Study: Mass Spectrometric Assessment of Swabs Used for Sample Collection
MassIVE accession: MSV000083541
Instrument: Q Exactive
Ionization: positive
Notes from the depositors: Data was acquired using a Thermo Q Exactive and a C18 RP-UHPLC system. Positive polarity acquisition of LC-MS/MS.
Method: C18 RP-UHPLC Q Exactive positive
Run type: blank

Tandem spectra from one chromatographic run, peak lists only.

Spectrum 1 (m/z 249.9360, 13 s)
70-100%: 147.014. 30-70%: 129.003	143.019	189.024. 10-30%: 119.019	130.004	144.020	148.015	155.019	159.014	161.030	173.030	190.026. 0-10%: 101.008	131.019	160.015	162.031	171.014	174.031	177.024	185.030	207.035	231.926	249.937.

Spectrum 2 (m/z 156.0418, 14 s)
70-100%: 131.019. 30-70%: 119.019	156.042. 10-30%: 74.097	101.008	113.008	132.020	133.016	149.030. 0-10%: 120.020	121.016	130.063	131.962	133.034	137.030	150.031.

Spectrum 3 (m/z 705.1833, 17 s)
70-100%: 423.082. 10-30%: 85.029	191.039	272.065	362.097	363.061	381.071. 0-10%: 127.039	177.007	200.043	201.007	245.051	261.029	262.044	279.038	281.069	305.073	321.049	347.085	407.104	423.029	423.139	424.084	543.138.

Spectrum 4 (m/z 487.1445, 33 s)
70-100%: 487.138. 10-30%: 317.084	424.203. 0-10%: 78.001	85.029	449.350.

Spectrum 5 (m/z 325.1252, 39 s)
70-100%: 325.125. 0-10%: 70.065	85.028	112.087	135.857	140.037	145.134	257.008	307.114.

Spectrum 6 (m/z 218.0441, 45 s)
70-100%: 56.965	85.029	87.044	97.028	153.031	165.055	175.006	177.055. 30-70%: 55.055	60.064	69.034	69.070	70.065	71.935	79.054	90.948	105.034	105.052	107.087	130.046	131.049	151.040	159.102	163.039	179.922	189.088	194.944. 10-30%: 53.057.

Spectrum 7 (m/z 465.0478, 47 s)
70-100%: 181.050. 30-70%: 133.028	435.037. 10-30%: 417.027. 0-10%: 113.148	135.877	165.055	315.998	356.355	383.996	402.001	444.232.

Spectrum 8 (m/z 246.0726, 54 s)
70-100%: 199.064	217.075. 10-30%: 56.965	84.960	187.097	200.068	218.078	227.060. 0-10%: 159.033	173.049	235.086	246.073.

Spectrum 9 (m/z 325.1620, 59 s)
70-100%: 325.163. 0-10%: 55.067	58.017	70.065	192.239	213.021	307.116	307.150.

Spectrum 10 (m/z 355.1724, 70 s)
70-100%: 355.174. 0-10%: 139.040	215.060	243.882	243.963	243.992	245.010	351.932.

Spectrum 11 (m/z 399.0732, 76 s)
70-100%: 245.011. 30-70%: 399.073. 0-10%: 78.965	166.153	227.002.

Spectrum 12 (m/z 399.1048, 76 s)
70-100%: 245.011. 0-10%: 71.927	123.044	229.037.

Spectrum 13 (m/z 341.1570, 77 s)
70-100%: 341.158. 10-30%: 323.147. 0-10%: 85.970	107.086	148.048	231.031.

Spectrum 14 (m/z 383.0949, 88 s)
70-100%: 383.091. 0-10%: 51.002	58.040	62.904	122.926	220.071	240.106	250.278	257.070.

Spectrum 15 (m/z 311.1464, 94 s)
70-100%: 311.146. 0-10%: 57.067	70.065	202.046	293.136.

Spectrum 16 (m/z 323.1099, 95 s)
70-100%: 323.110. 10-30%: 304.144	305.137. 0-10%: 58.928	66.014	139.039	305.102.

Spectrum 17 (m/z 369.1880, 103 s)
70-100%: 369.189. 0-10%: 84.047	193.867	358.220.

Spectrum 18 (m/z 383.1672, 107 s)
70-100%: 383.168. 0-10%: 84.994	173.213	255.969	340.863.

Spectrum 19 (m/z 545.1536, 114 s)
70-100%: 217.038. 30-70%: 199.028	235.049. 10-30%: 545.154. 0-10%: 137.060	185.082.

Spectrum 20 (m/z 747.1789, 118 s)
70-100%: 401.053. 30-70%: 234.990	311.020	386.030. 10-30%: 153.055	241.988	257.011	283.998	295.997	307.998	341.034	379.033. 0-10%: 185.080	275.021	277.002	281.012	299.020	310.989	323.023	402.054.

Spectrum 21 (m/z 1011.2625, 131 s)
70-100%: 234.990	257.011	401.052. 30-70%: 153.055	184.073	185.081	198.969	216.980	241.986	295.999	298.014	311.021	386.030	400.046	419.063	533.096. 10-30%: 169.050	186.970	246.991	275.021	283.998	299.021	310.011	312.027	319.012	341.031	353.032	994.695.

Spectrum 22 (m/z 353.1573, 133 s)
70-100%: 353.158. 10-30%: 185.081	255.032. 0-10%: 97.028	165.978	181.051	186.085	195.962	221.082	223.056	229.075	238.998	241.014	248.073	259.066	268.070	335.145.

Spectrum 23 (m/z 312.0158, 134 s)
70-100%: 255.031. 10-30%: 194.974	208.990	211.076	239.000	256.034. 0-10%: 137.060	181.050	192.995	197.081	214.963	221.081	225.021	227.000	237.021	268.025	312.017.

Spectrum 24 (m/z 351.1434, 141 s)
70-100%: 239.107	283.096. 30-70%: 87.044	255.101	315.122	351.142. 10-30%: 167.070	196.090	204.079	205.086	209.096	211.112	224.084	225.091	227.107	237.091	303.124	333.134. 0-10%: 133.065	179.085	181.102	193.085	195.081	256.108	265.086	285.113	293.135	316.128.

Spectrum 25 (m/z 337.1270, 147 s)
70-100%: 319.118. 30-70%: 173.096	187.076	201.091	218.094	259.097	337.126. 10-30%: 145.101	204.079	219.101	231.102	233.118	320.120. 0-10%: 159.081	244.077	293.138.

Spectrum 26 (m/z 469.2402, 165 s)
70-100%: 469.242. 0-10%: 70.065	83.973	104.107	123.044	125.848	137.060	140.068	151.039	151.076	181.050	184.073	215.036	217.075	225.076	228.012	267.158	317.066	336.195	451.228	463.689.

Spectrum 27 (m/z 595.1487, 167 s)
70-100%: 385.074. 30-70%: 181.050. 10-30%: 131.049	252.009	255.031	415.083. 0-10%: 109.028	137.060	149.060	163.075	167.070	233.998	234.086	236.014	254.024	386.077	403.085	433.022.

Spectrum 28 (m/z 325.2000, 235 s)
70-100%: 325.199. 30-70%: 71.049	95.086	123.080	181.050. 10-30%: 69.034	81.034	81.070	83.049	93.070	95.049	97.065	99.044	99.080	105.070	107.086	109.065	109.101	119.086	125.096	127.112	135.080	137.096	149.096	153.091	155.107	167.070	289.178.

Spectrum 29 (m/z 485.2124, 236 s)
70-100%: 485.215. 10-30%: 71.049	81.070	83.049	89.060	95.049	95.086	97.065	107.086	109.065	123.080	125.096	139.075	149.096. 0-10%: 69.034	73.029	81.034	97.101	99.044	105.070	109.101	119.086	121.102	127.112	133.101	135.080	137.097	163.112.

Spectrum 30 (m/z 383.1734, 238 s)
70-100%: 247.085. 30-70%: 229.075. 10-30%: 99.044	123.042	203.095	365.141. 0-10%: 71.050	95.086	125.096	221.105	248.089	265.096.

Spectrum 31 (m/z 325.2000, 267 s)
70-100%: 325.198. 10-30%: 71.049	71.086	79.054	81.070	93.070	95.049	95.085	97.065	99.044	99.080	107.086	109.065	109.101	119.085	121.101	123.081	125.096	133.101	137.096	149.096	151.076	155.107	163.111	179.107	261.186	289.180	307.191.

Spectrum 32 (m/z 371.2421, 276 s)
70-100%: 57.070	67.055	81.070	97.101	109.101	125.096. 30-70%: 55.055	71.086	79.054	83.086	89.060	93.070	95.086	105.070	107.086	119.086	153.091	189.112	279.195	371.246. 10-30%: 69.070	95.050	111.080	121.101	123.081	127.112	133.101	137.096.

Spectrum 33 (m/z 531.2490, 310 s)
70-100%: 219.054. 30-70%: 303.111. 10-30%: 201.043	207.054	237.065	321.122	457.175. 0-10%: 189.043	220.058	275.116	285.100	304.114	429.180.

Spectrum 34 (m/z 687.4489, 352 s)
70-100%: 371.188. 30-70%: 389.199. 10-30%: 335.168	353.178	372.191	390.202	391.199. 0-10%: 125.096	245.048	351.161	354.180	369.173	373.191.

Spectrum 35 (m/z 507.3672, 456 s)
70-100%: 67.055	81.070	95.086	97.101	125.096. 30-70%: 55.055	83.086	107.086	109.101	189.112	507.374. 10-30%: 57.070	69.070	71.086	79.054	87.044	93.070	97.065	105.070	119.086	121.101	123.117	127.112	133.101	135.117	227.128	245.139	447.346.

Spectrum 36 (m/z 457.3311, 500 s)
70-100%: 457.328. 30-70%: 81.070	95.086. 10-30%: 57.070	69.070	71.086	85.101	93.070	97.101	107.086	109.101	119.086	121.102	133.101	135.117	149.133	169.013	438.347. 0-10%: 55.055	67.055	83.086	111.117	123.117	137.132	159.117	163.148	177.164	187.148.

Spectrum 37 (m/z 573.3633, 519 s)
70-100%: 257.029. 10-30%: 165.018	183.029	211.024. 0-10%: 57.070	139.039	167.034	239.019	258.032	313.091.

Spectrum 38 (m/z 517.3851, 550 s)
70-100%: 261.146. 30-70%: 517.392. 10-30%: 59.050. 0-10%: 262.149.
